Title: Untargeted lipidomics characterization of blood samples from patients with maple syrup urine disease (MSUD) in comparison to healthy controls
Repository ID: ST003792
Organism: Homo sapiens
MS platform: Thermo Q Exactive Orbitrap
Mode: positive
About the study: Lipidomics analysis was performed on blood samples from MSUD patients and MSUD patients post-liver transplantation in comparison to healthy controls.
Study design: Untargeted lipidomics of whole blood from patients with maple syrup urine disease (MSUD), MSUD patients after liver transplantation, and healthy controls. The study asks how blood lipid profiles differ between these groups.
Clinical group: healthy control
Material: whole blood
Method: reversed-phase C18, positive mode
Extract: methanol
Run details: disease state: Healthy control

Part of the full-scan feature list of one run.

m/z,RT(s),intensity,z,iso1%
782.5323,144,1.6e5,-,-
781.5293,144,1.2e5,-,-
730.5015,144,8.3e4,-,-
187.1264,144,8.0e4,-,-
760.4302,144,8.0e4,-,-
396.3946,144,7.3e4,-,-
754.5016,144,5.5e4,-,-
260.1170,144,5.2e4,-,-
183.1017,144,3.6e4,-,-
829.5771,144,2.8e4,-,-
167.1544,145,2.2e5,-,-
900.5586,145,1.4e5,-,-
786.5621,145,1.1e5,1,46
764.5202,145,8.0e4,-,-
828.5360,145,7.3e4,-,-
198.1853,145,6.3e4,-,-
261.1310,145,6.0e4,-,-
760.5466,145,5.6e4,-,-
420.4045,145,5.5e4,-,-
261.1807,145,3.5e4,-,-
832.5754,145,3.4e4,-,-
150.1279,145,3.2e4,-,-
370.3551,145,2.7e4,-,-
219.0904,145,2.6e4,-,-
132.1385,147,1.4e5,-,-
700.5464,147,1.2e5,-,-
734.5320,147,9.8e4,-,-
427.3780,147,7.2e4,-,-
810.5624,147,4.9e4,-,-
156.1384,147,4.2e4,-,-
293.1745,147,3.6e4,-,-
854.5640,148,2.6e5,-,-
712.4905,148,1.4e5,-,-
688.4918,148,1.1e5,-,-
732.5175,148,7.9e4,1,46
239.1489,148,6.9e4,-,-
275.1641,148,6.3e4,-,-
811.6046,148,4.9e4,-,-
399.3466,148,4.8e4,-,-
722.5105,148,3.8e4,-,-
